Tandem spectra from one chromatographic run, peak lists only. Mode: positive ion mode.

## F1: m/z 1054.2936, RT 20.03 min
147.065 = 29, 206.185 = 11, 207.030 = 9, 221.084 = 57, 266.997 = 14, 281.050 = 37, 341.016 = 37, 355.069 = 100, 400.987 = 5, 415.037 = 28, 429.087 = 37, 503.106 = 16, 556.369 = 5, 691.564 = 7

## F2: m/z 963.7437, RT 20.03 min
150.100 = 5, 183.102 = 16, 279.178 = 7, 293.208 = 6, 353.227 = 30, 375.214 = 13, 429.266 = 6, 559.364 = 2, 647.482 = 21, 925.731 = 5, 963.736 = 100

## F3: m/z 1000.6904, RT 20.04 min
148.069 = 7, 155.143 = 24, 167.104 = 42, 203.179 = 25, 326.237 = 46, 435.362 = 14, 649.501 = 23, 689.646 = 18, 893.340 = 26, 911.729 = 14, 915.600 = 16, 982.776 = 6, 1000.677 = 100

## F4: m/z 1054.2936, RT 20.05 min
102.093 = 9, 147.065 = 33, 194.053 = 12, 207.031 = 47, 221.084 = 58, 266.997 = 19, 281.051 = 67, 295.105 = 17, 341.016 = 32, 355.069 = 100, 410.228 = 7, 415.032 = 26, 429.085 = 45, 503.098 = 6

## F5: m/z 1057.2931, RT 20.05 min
147.065 = 80, 207.030 = 52, 221.085 = 100, 223.078 = 53, 266.999 = 49, 281.048 = 79, 282.048 = 52, 283.046 = 73, 355.069 = 76, 356.065 = 59, 368.243 = 55, 504.103 = 30, 628.283 = 26, 793.592 = 29

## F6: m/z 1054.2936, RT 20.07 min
147.065 = 14, 207.031 = 42, 221.085 = 45, 263.172 = 10, 266.999 = 26, 281.051 = 45, 295.106 = 20, 309.167 = 4, 324.981 = 9, 341.015 = 23, 355.068 = 100, 400.989 = 5, 415.025 = 8, 429.084 = 19

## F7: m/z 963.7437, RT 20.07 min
519.191 = 16, 543.325 = 14, 575.183 = 7, 647.498 = 7, 797.774 = 9, 827.627 = 5, 963.742 = 100

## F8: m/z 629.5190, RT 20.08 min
147.120 = 11, 189.129 = 4, 281.094 = 15, 341.021 = 13, 387.296 = 100, 629.521 = 15

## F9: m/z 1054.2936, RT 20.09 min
147.065 = 34, 207.033 = 54, 208.036 = 13, 221.083 = 84, 245.115 = 21, 266.999 = 15, 281.053 = 81, 295.100 = 28, 341.021 = 29, 355.070 = 100, 369.119 = 14, 373.308 = 15, 415.038 = 19, 429.087 = 48

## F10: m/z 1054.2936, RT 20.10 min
147.065 = 39, 149.047 = 8, 221.084 = 79, 266.999 = 7, 281.051 = 93, 295.105 = 12, 339.287 = 24, 341.016 = 62, 355.070 = 100, 400.976 = 4, 415.037 = 20, 429.087 = 66, 475.002 = 14, 503.101 = 21

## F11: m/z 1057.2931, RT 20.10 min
123.078 = 26, 221.085 = 73, 222.087 = 71, 267.021 = 25, 281.051 = 100, 340.906 = 29, 343.022 = 25, 355.070 = 94, 356.066 = 42, 357.071 = 50, 416.036 = 40, 429.087 = 35, 431.087 = 48, 505.101 = 54

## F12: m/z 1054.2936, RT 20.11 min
147.066 = 18, 207.031 = 37, 221.084 = 68, 225.040 = 12, 266.997 = 15, 281.049 = 73, 295.101 = 21, 341.018 = 14, 355.069 = 100, 400.982 = 6, 415.033 = 14, 429.087 = 32, 473.365 = 5, 503.106 = 10

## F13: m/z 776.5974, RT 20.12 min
118.971 = 15, 123.039 = 32, 135.115 = 13, 153.090 = 11, 173.106 = 15, 184.072 = 46, 417.274 = 14, 429.094 = 14, 466.297 = 6, 519.293 = 25, 537.211 = 15, 776.599 = 100

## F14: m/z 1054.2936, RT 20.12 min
147.066 = 17, 153.053 = 10, 207.031 = 33, 221.084 = 75, 267.000 = 15, 281.047 = 36, 295.099 = 22, 341.021 = 23, 355.068 = 100, 369.130 = 9, 415.033 = 19, 429.083 = 15, 489.061 = 6, 572.470 = 8

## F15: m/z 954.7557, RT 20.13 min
121.099 = 26, 135.079 = 23, 136.117 = 12, 139.110 = 31, 165.090 = 22, 171.105 = 16, 221.223 = 26, 227.124 = 25, 235.133 = 21, 277.218 = 100, 295.224 = 67, 351.251 = 25, 497.369 = 23, 954.747 = 18

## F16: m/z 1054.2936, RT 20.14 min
147.065 = 55, 174.125 = 8, 207.035 = 18, 221.085 = 64, 281.050 = 100, 295.105 = 11, 341.016 = 44, 355.069 = 62, 356.072 = 8, 400.982 = 15, 415.039 = 14, 429.087 = 14, 577.117 = 7, 657.328 = 9

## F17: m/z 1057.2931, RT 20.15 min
107.046 = 14, 147.066 = 48, 221.084 = 41, 268.997 = 9, 281.050 = 100, 282.051 = 17, 283.045 = 14, 355.068 = 54, 356.072 = 40, 357.070 = 34, 370.116 = 10, 415.033 = 22, 417.029 = 29, 431.094 = 18

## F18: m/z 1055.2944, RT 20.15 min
147.063 = 20, 207.031 = 25, 221.084 = 98, 222.083 = 22, 281.048 = 92, 282.051 = 31, 295.104 = 12, 341.017 = 25, 342.019 = 22, 355.071 = 100, 356.072 = 43, 369.126 = 9, 415.037 = 16, 429.084 = 17

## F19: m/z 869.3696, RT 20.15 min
119.084 = 100, 135.116 = 27, 169.085 = 24, 223.048 = 28, 341.130 = 30, 369.225 = 14, 397.049 = 26, 515.134 = 8, 557.184 = 11, 581.499 = 17, 633.214 = 9, 673.245 = 15, 791.325 = 9, 869.375 = 20

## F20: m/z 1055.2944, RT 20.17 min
147.062 = 56, 207.035 = 18, 221.085 = 86, 222.089 = 40, 281.048 = 84, 282.051 = 35, 313.277 = 25, 341.020 = 22, 342.018 = 24, 355.069 = 100, 356.067 = 34, 415.036 = 27, 429.087 = 39, 430.084 = 35

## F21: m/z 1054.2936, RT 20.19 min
115.074 = 18, 147.066 = 60, 207.033 = 48, 221.084 = 69, 266.999 = 13, 281.049 = 88, 295.100 = 41, 341.015 = 66, 355.069 = 100, 369.119 = 17, 415.033 = 23, 417.077 = 15, 429.088 = 24, 609.269 = 11

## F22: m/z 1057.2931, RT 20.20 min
207.031 = 27, 221.085 = 71, 224.092 = 20, 281.048 = 100, 282.051 = 52, 296.103 = 20, 324.985 = 31, 341.017 = 42, 342.018 = 26, 344.009 = 24, 355.067 = 64, 356.068 = 74, 357.065 = 57, 430.083 = 20

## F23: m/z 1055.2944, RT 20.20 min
147.065 = 47, 207.031 = 30, 221.084 = 89, 222.086 = 36, 281.051 = 74, 282.051 = 40, 326.968 = 17, 341.015 = 34, 342.015 = 24, 355.070 = 100, 356.066 = 79, 415.033 = 27, 429.085 = 32, 430.093 = 22

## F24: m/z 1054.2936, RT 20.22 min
147.065 = 46, 207.033 = 30, 221.084 = 100, 221.259 = 4, 223.058 = 5, 281.051 = 52, 295.101 = 9, 341.015 = 27, 355.069 = 76, 400.980 = 14, 415.034 = 15, 429.086 = 11, 503.098 = 8, 671.488 = 9

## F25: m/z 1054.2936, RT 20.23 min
147.064 = 70, 207.031 = 37, 221.085 = 98, 281.053 = 85, 295.105 = 35, 341.016 = 38, 355.068 = 100, 359.194 = 8, 369.122 = 20, 400.976 = 13, 415.039 = 9, 429.094 = 9, 503.113 = 12, 851.588 = 6

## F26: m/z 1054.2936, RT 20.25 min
123.082 = 6, 132.101 = 10, 147.065 = 30, 207.032 = 71, 221.084 = 97, 281.050 = 100, 295.099 = 18, 341.015 = 58, 355.069 = 70, 369.124 = 10, 415.035 = 33, 429.087 = 25, 503.106 = 13, 563.067 = 13

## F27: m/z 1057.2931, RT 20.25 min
135.079 = 32, 147.065 = 40, 148.061 = 28, 221.085 = 100, 222.083 = 40, 281.049 = 26, 282.048 = 45, 283.052 = 79, 297.099 = 31, 343.016 = 28, 355.070 = 73, 356.072 = 59, 430.089 = 49, 667.454 = 22

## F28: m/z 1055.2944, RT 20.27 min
147.065 = 35, 207.030 = 10, 221.083 = 66, 222.083 = 22, 281.050 = 46, 282.049 = 22, 295.103 = 11, 341.015 = 35, 342.014 = 22, 355.069 = 100, 356.073 = 22, 400.989 = 12, 429.087 = 43, 567.270 = 15

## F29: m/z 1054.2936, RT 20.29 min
147.065 = 21, 207.031 = 31, 214.250 = 6, 221.084 = 75, 266.999 = 7, 281.049 = 87, 295.100 = 9, 326.964 = 6, 341.015 = 58, 355.067 = 100, 415.032 = 9, 429.086 = 29, 489.054 = 9, 711.097 = 6

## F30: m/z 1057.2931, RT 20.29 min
147.064 = 64, 207.032 = 40, 221.085 = 47, 222.085 = 27, 266.996 = 15, 281.049 = 100, 282.051 = 48, 283.046 = 30, 284.052 = 29, 355.069 = 36, 356.073 = 20, 358.070 = 21, 432.086 = 14, 561.294 = 13

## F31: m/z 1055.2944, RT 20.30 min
147.066 = 79, 207.031 = 45, 221.082 = 55, 222.083 = 15, 281.051 = 97, 282.055 = 29, 295.105 = 26, 341.017 = 18, 355.069 = 100, 356.072 = 56, 415.032 = 19, 416.039 = 26, 429.087 = 15, 430.083 = 14

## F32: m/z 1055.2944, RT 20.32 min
147.066 = 42, 207.034 = 20, 208.032 = 15, 221.082 = 76, 281.052 = 64, 282.051 = 31, 341.016 = 56, 342.017 = 18, 355.068 = 100, 356.069 = 36, 415.034 = 15, 429.089 = 37, 430.085 = 20, 504.114 = 16

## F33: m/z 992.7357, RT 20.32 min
107.085 = 43, 119.084 = 73, 123.078 = 61, 125.092 = 100, 127.074 = 33, 135.081 = 70, 163.071 = 47, 163.146 = 30, 165.126 = 74, 171.120 = 32, 175.149 = 35, 245.152 = 64, 314.275 = 34, 788.507 = 31

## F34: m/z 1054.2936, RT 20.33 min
147.066 = 24, 185.134 = 2, 207.031 = 48, 221.084 = 67, 281.050 = 88, 295.105 = 11, 341.015 = 38, 355.068 = 100, 369.112 = 3, 415.035 = 13, 429.087 = 44, 474.394 = 9, 668.452 = 6

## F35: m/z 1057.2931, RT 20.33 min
104.105 = 23, 147.065 = 62, 207.030 = 46, 209.005 = 20, 221.084 = 100, 222.082 = 39, 283.049 = 21, 342.020 = 57, 343.010 = 19, 355.068 = 58, 357.063 = 26, 429.090 = 25, 430.083 = 21, 432.086 = 18

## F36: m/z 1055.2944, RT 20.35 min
147.065 = 35, 207.031 = 53, 221.084 = 100, 222.085 = 25, 266.993 = 19, 281.049 = 93, 282.051 = 20, 295.100 = 23, 341.015 = 39, 342.012 = 22, 355.068 = 82, 356.070 = 54, 415.032 = 35, 429.087 = 32

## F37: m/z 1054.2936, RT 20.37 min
139.114 = 8, 147.065 = 25, 149.047 = 5, 207.032 = 29, 221.084 = 100, 265.194 = 8, 267.004 = 9, 281.050 = 65, 295.100 = 19, 341.017 = 50, 355.070 = 86, 415.037 = 21, 429.086 = 28, 521.304 = 7

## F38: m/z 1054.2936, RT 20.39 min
147.065 = 15, 207.033 = 12, 221.084 = 54, 266.999 = 9, 281.051 = 57, 295.101 = 10, 341.017 = 15, 355.068 = 100, 369.125 = 3, 415.035 = 12, 429.086 = 10, 503.097 = 3, 577.131 = 4, 617.463 = 7

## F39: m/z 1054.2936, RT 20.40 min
108.086 = 6, 147.066 = 15, 207.031 = 29, 221.084 = 60, 281.050 = 100, 295.101 = 13, 341.015 = 21, 355.071 = 58, 355.250 = 3, 415.032 = 4, 429.087 = 27, 450.216 = 6, 498.425 = 4, 503.113 = 8

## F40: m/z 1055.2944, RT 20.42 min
207.032 = 70, 221.083 = 86, 222.082 = 18, 279.155 = 14, 281.050 = 100, 282.050 = 18, 295.099 = 18, 341.015 = 42, 342.016 = 18, 355.068 = 88, 356.069 = 40, 415.032 = 20, 430.085 = 23, 504.107 = 16

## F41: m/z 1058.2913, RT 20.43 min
147.064 = 34, 221.085 = 100, 223.075 = 99, 281.047 = 33, 282.051 = 72, 283.045 = 21, 297.098 = 30, 341.016 = 29, 343.012 = 37, 357.070 = 41, 359.059 = 29, 419.028 = 26, 433.085 = 26, 504.100 = 42

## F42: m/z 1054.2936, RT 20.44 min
101.058 = 18, 123.078 = 10, 147.064 = 17, 207.025 = 4, 221.085 = 72, 281.049 = 51, 295.101 = 24, 326.964 = 5, 341.013 = 21, 355.069 = 100, 415.030 = 5, 429.094 = 10, 503.106 = 16, 797.566 = 4

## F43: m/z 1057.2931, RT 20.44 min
147.065 = 37, 207.030 = 48, 221.085 = 100, 222.088 = 32, 281.053 = 82, 344.009 = 48, 355.068 = 82, 356.067 = 60, 357.069 = 69, 358.070 = 26, 417.027 = 46, 430.085 = 78, 463.264 = 29, 924.682 = 26

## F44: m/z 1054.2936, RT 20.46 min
147.064 = 53, 163.106 = 7, 196.104 = 7, 221.084 = 50, 243.209 = 7, 281.052 = 88, 295.105 = 6, 296.225 = 12, 341.016 = 38, 341.245 = 5, 355.069 = 100, 415.033 = 20, 429.088 = 44, 503.106 = 9

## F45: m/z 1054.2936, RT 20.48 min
147.065 = 54, 151.109 = 6, 167.086 = 14, 207.031 = 60, 221.084 = 100, 266.999 = 24, 281.048 = 87, 295.104 = 14, 341.020 = 31, 355.068 = 98, 369.125 = 5, 415.038 = 16, 429.087 = 16, 462.307 = 8

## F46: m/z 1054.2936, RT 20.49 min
147.066 = 40, 161.134 = 10, 207.033 = 28, 221.085 = 61, 267.002 = 12, 281.048 = 100, 285.241 = 9, 295.104 = 11, 341.015 = 32, 355.069 = 78, 369.118 = 6, 400.982 = 12, 415.042 = 10, 429.088 = 27

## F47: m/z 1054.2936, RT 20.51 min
141.090 = 9, 207.032 = 17, 221.084 = 58, 266.993 = 6, 269.224 = 4, 281.049 = 100, 341.017 = 27, 355.071 = 82, 398.391 = 5, 415.038 = 14, 429.087 = 10, 446.331 = 5, 711.100 = 8, 900.695 = 6

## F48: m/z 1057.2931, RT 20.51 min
207.030 = 34, 221.085 = 63, 222.083 = 100, 223.084 = 31, 281.055 = 50, 282.048 = 40, 343.016 = 45, 355.067 = 64, 356.066 = 43, 357.073 = 36, 429.087 = 42, 431.086 = 30, 432.088 = 30, 503.105 = 40

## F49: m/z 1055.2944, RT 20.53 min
147.066 = 40, 207.031 = 23, 221.083 = 100, 281.048 = 91, 282.051 = 32, 295.105 = 19, 341.015 = 28, 342.017 = 25, 355.068 = 69, 356.070 = 31, 370.129 = 17, 415.039 = 15, 429.088 = 25, 430.090 = 33

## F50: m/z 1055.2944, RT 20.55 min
107.085 = 28, 207.031 = 33, 208.036 = 17, 221.085 = 69, 222.088 = 19, 266.993 = 17, 281.051 = 45, 282.051 = 30, 341.017 = 45, 342.018 = 19, 355.068 = 100, 356.069 = 44, 400.982 = 15, 429.086 = 27

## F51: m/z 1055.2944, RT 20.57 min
147.064 = 67, 149.046 = 25, 207.030 = 38, 221.083 = 100, 281.049 = 70, 282.055 = 23, 295.103 = 21, 341.021 = 29, 342.017 = 32, 355.068 = 78, 356.071 = 37, 400.983 = 16, 415.032 = 31, 416.035 = 26

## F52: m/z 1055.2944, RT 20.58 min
147.065 = 38, 207.034 = 18, 221.085 = 100, 222.083 = 35, 281.049 = 70, 282.052 = 27, 341.015 = 33, 355.068 = 68, 356.071 = 30, 400.987 = 13, 415.038 = 26, 416.033 = 11, 429.088 = 24, 430.088 = 14

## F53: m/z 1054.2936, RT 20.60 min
147.065 = 35, 201.109 = 7, 207.030 = 16, 221.083 = 58, 266.999 = 9, 281.050 = 100, 295.100 = 16, 341.018 = 43, 355.068 = 86, 371.101 = 8, 415.037 = 36, 429.083 = 16, 489.061 = 7, 503.108 = 12

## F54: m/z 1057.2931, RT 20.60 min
147.062 = 19, 149.062 = 27, 207.031 = 33, 221.085 = 91, 222.083 = 23, 266.999 = 26, 267.993 = 22, 281.052 = 37, 283.047 = 26, 295.105 = 25, 355.068 = 100, 356.073 = 29, 415.036 = 42, 503.100 = 19

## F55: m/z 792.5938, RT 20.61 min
107.085 = 26, 123.116 = 22, 200.088 = 11, 562.370 = 6, 603.528 = 3, 792.591 = 100

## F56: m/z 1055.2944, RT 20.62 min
147.065 = 35, 221.082 = 47, 265.014 = 7, 281.050 = 75, 282.051 = 11, 341.018 = 62, 342.013 = 16, 355.070 = 100, 356.066 = 32, 401.987 = 6, 415.032 = 26, 429.085 = 37, 430.090 = 9, 459.971 = 5

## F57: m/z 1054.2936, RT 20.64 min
147.065 = 37, 159.117 = 13, 207.030 = 40, 221.082 = 63, 229.194 = 19, 281.051 = 100, 295.105 = 23, 326.964 = 8, 341.016 = 41, 355.068 = 78, 415.032 = 43, 429.087 = 21, 535.389 = 6, 661.461 = 6

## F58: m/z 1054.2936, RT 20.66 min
147.065 = 24, 207.030 = 24, 221.084 = 43, 267.000 = 13, 281.051 = 61, 295.105 = 13, 341.015 = 27, 355.068 = 100, 397.363 = 9, 415.042 = 11, 429.084 = 24, 474.997 = 10, 503.106 = 15, 683.505 = 8

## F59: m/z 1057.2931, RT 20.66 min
135.078 = 19, 147.065 = 54, 207.031 = 43, 221.083 = 85, 223.079 = 45, 249.141 = 17, 281.051 = 100, 282.051 = 30, 297.099 = 20, 341.015 = 32, 355.074 = 42, 357.064 = 19, 429.087 = 27, 432.086 = 19

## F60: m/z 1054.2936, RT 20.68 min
147.066 = 31, 175.098 = 6, 183.191 = 13, 207.032 = 24, 221.084 = 60, 221.227 = 9, 266.999 = 9, 281.050 = 52, 295.105 = 9, 341.019 = 14, 355.069 = 100, 369.119 = 12, 415.037 = 21, 429.087 = 31

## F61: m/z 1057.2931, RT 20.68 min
207.030 = 57, 209.030 = 56, 221.085 = 87, 223.079 = 66, 281.052 = 96, 282.051 = 47, 283.053 = 71, 341.015 = 50, 342.018 = 71, 343.012 = 52, 355.069 = 97, 356.071 = 73, 356.109 = 55, 357.065 = 100

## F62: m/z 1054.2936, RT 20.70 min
147.065 = 24, 155.139 = 7, 207.031 = 33, 221.086 = 34, 266.999 = 7, 281.052 = 43, 295.102 = 10, 341.017 = 44, 355.069 = 100, 415.033 = 15, 429.088 = 25, 503.106 = 5, 607.419 = 5, 778.260 = 4

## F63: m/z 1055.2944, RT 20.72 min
147.065 = 29, 208.036 = 14, 221.084 = 97, 222.085 = 25, 267.005 = 12, 281.051 = 100, 282.053 = 24, 295.100 = 26, 296.103 = 12, 341.017 = 51, 342.017 = 26, 355.069 = 68, 356.073 = 48, 401.988 = 14

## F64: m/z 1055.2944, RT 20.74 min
147.065 = 64, 207.031 = 54, 208.031 = 20, 221.084 = 60, 222.083 = 18, 281.051 = 90, 282.051 = 24, 341.015 = 33, 342.018 = 17, 355.068 = 100, 356.070 = 46, 415.032 = 21, 416.035 = 38, 429.087 = 21

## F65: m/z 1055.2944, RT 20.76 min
147.066 = 65, 207.030 = 57, 221.083 = 100, 222.083 = 11, 268.001 = 20, 281.050 = 54, 282.051 = 25, 295.105 = 22, 355.068 = 95, 356.070 = 23, 369.122 = 9, 415.033 = 48, 429.086 = 22, 430.090 = 21

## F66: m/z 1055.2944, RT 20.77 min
147.066 = 25, 207.030 = 19, 221.085 = 69, 266.995 = 17, 281.048 = 71, 282.051 = 28, 326.964 = 19, 341.015 = 13, 342.016 = 29, 355.070 = 100, 356.069 = 25, 415.036 = 18, 416.036 = 18, 430.090 = 23

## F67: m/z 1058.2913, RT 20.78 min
148.065 = 38, 171.116 = 47, 209.025 = 27, 221.081 = 55, 222.084 = 46, 267.001 = 28, 281.047 = 31, 283.050 = 45, 318.240 = 31, 342.018 = 27, 356.072 = 34, 357.064 = 100, 417.027 = 35, 505.108 = 36

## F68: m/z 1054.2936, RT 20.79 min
135.114 = 11, 147.065 = 26, 207.032 = 39, 221.083 = 90, 266.999 = 12, 281.048 = 100, 295.102 = 30, 341.016 = 66, 345.312 = 7, 355.070 = 89, 415.034 = 32, 415.301 = 11, 429.087 = 17, 577.124 = 7

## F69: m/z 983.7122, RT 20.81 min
105.069 = 11, 158.960 = 15, 163.146 = 15, 267.264 = 9, 277.215 = 28, 351.248 = 14, 429.102 = 8, 515.346 = 19, 571.185 = 9, 632.496 = 10, 636.525 = 16, 649.605 = 9, 671.485 = 11, 983.715 = 100

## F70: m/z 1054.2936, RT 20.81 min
147.064 = 31, 179.101 = 3, 207.032 = 34, 221.084 = 58, 238.108 = 3, 241.189 = 6, 281.050 = 100, 295.104 = 29, 341.017 = 41, 355.069 = 96, 415.032 = 5, 429.088 = 40, 489.046 = 12, 503.105 = 13

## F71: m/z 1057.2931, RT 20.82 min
147.065 = 44, 207.030 = 55, 221.083 = 35, 222.083 = 63, 267.005 = 30, 281.049 = 72, 282.050 = 100, 341.021 = 39, 343.016 = 40, 344.009 = 30, 357.066 = 66, 358.065 = 49, 415.032 = 33, 429.083 = 32

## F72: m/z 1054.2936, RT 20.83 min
145.102 = 9, 147.065 = 40, 193.051 = 4, 207.032 = 14, 221.085 = 47, 281.048 = 60, 295.104 = 13, 341.017 = 30, 355.069 = 100, 369.124 = 5, 400.982 = 5, 415.033 = 26, 429.087 = 26, 503.106 = 7

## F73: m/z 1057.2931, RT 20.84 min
147.064 = 51, 208.032 = 34, 221.085 = 100, 222.087 = 46, 223.085 = 84, 224.081 = 28, 267.994 = 27, 281.050 = 94, 282.051 = 53, 341.015 = 83, 355.068 = 82, 356.065 = 56, 429.094 = 32, 430.083 = 28

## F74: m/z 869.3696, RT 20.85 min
119.084 = 100, 131.086 = 11, 143.085 = 3, 195.200 = 6, 305.090 = 3, 353.266 = 7, 395.236 = 17, 539.175 = 10, 555.171 = 5, 751.291 = 17, 796.507 = 7

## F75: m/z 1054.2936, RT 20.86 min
131.078 = 2, 147.065 = 29, 207.030 = 12, 221.084 = 84, 281.051 = 95, 295.105 = 12, 295.153 = 7, 341.016 = 66, 355.068 = 100, 407.293 = 8, 415.036 = 11, 429.088 = 29, 503.135 = 4

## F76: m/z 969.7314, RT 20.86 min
149.097 = 8, 335.217 = 12, 351.261 = 5, 355.289 = 8, 411.244 = 4, 418.038 = 10, 453.251 = 18, 559.398 = 9, 571.397 = 2, 608.493 = 12, 671.477 = 3, 841.680 = 5, 911.652 = 2, 969.732 = 100

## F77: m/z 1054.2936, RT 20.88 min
147.066 = 18, 207.030 = 8, 221.084 = 81, 266.999 = 29, 281.049 = 98, 295.099 = 20, 326.963 = 9, 341.015 = 23, 355.068 = 100, 369.126 = 7, 415.034 = 18, 429.088 = 22, 503.097 = 10, 951.907 = 8

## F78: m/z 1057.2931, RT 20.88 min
147.065 = 50, 207.031 = 35, 221.085 = 63, 222.083 = 37, 281.048 = 100, 282.049 = 42, 283.045 = 32, 341.015 = 23, 355.068 = 77, 356.069 = 52, 357.064 = 32, 358.070 = 69, 415.040 = 30, 430.088 = 32

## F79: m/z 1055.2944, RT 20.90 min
147.065 = 47, 148.070 = 13, 221.085 = 85, 222.084 = 29, 266.997 = 14, 281.051 = 100, 282.051 = 25, 341.017 = 41, 342.018 = 21, 355.071 = 98, 356.069 = 64, 415.037 = 31, 429.090 = 25, 430.085 = 19

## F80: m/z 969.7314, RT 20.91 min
119.086 = 4, 368.183 = 5, 419.205 = 18, 475.374 = 19, 519.385 = 6, 821.571 = 26, 969.735 = 100

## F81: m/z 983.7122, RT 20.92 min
121.099 = 33, 133.085 = 17, 241.143 = 13, 255.174 = 23, 259.205 = 32, 291.199 = 29, 369.265 = 16, 511.406 = 12, 591.464 = 21, 618.519 = 17, 685.456 = 26, 695.593 = 14, 821.571 = 19, 983.710 = 100

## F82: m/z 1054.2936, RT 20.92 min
147.065 = 39, 207.031 = 28, 221.083 = 58, 266.999 = 10, 281.051 = 65, 295.103 = 19, 313.277 = 6, 341.016 = 19, 355.067 = 100, 369.115 = 10, 400.989 = 3, 415.035 = 19, 429.090 = 22, 503.098 = 19

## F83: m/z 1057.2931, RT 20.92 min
111.116 = 22, 138.064 = 30, 147.065 = 49, 207.033 = 36, 221.084 = 100, 222.088 = 29, 223.079 = 29, 281.049 = 75, 282.050 = 33, 283.050 = 23, 341.015 = 53, 355.069 = 38, 356.065 = 53, 357.065 = 42

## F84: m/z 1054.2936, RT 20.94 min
147.065 = 36, 207.032 = 30, 221.084 = 58, 266.994 = 5, 281.048 = 95, 295.105 = 7, 341.016 = 33, 355.068 = 100, 400.982 = 4, 415.034 = 20, 429.086 = 12, 489.046 = 4, 503.098 = 8, 752.713 = 4

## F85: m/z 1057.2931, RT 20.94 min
147.066 = 32, 221.085 = 100, 281.052 = 35, 282.053 = 48, 283.049 = 40, 341.017 = 24, 343.003 = 13, 343.022 = 19, 355.070 = 62, 356.066 = 23, 383.191 = 14, 416.035 = 14, 418.031 = 16, 432.085 = 25

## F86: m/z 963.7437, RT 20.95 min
113.096 = 12, 275.201 = 6, 285.218 = 11, 353.226 = 8, 365.091 = 15, 647.477 = 6, 671.470 = 17, 707.506 = 4, 963.741 = 100

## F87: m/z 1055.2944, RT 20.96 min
147.066 = 56, 207.031 = 38, 221.084 = 91, 222.088 = 18, 267.000 = 26, 281.050 = 84, 282.056 = 25, 341.015 = 23, 342.021 = 19, 355.069 = 100, 356.070 = 41, 415.032 = 14, 429.090 = 22, 430.095 = 33

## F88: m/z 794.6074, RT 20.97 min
133.101 = 20, 164.925 = 6, 195.100 = 21, 261.072 = 4, 343.170 = 35, 360.256 = 3, 523.316 = 8, 551.203 = 7, 753.595 = 7, 794.605 = 100

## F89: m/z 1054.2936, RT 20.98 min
147.065 = 30, 207.031 = 17, 221.083 = 65, 256.240 = 4, 266.999 = 15, 281.049 = 33, 295.102 = 22, 341.016 = 52, 355.069 = 100, 369.118 = 9, 400.989 = 6, 415.037 = 19, 429.087 = 30, 623.306 = 4

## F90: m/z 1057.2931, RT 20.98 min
113.095 = 26, 147.065 = 17, 148.065 = 27, 209.028 = 20, 221.084 = 100, 222.084 = 28, 266.993 = 20, 281.050 = 50, 282.045 = 25, 283.047 = 25, 355.066 = 50, 356.071 = 52, 416.042 = 17, 430.082 = 20

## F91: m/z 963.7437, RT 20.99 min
146.982 = 4, 232.981 = 18, 353.233 = 6, 559.450 = 3, 628.456 = 7, 647.474 = 3, 707.503 = 3, 963.744 = 100

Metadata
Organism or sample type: Oldenlandia diffusa
MS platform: 6545 Q-TOF LC/MS
Study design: Herbal medicine extract of Oldenlandia diffusa (BHSSC) was prepared with 50% ethanol and profiled by LC-Q-TOF in positive ion mode. Five replicate data-dependent acquisition runs are provided with no comparison groups.
Preparation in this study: 50% ethanol extract; LC-Q-TOF (Agilent 6545), positive ion mode, data-dependent acquisition.
This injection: extract: 50% ethanol; material: herbal medicine (traditional Chinese medicine) extract
Project: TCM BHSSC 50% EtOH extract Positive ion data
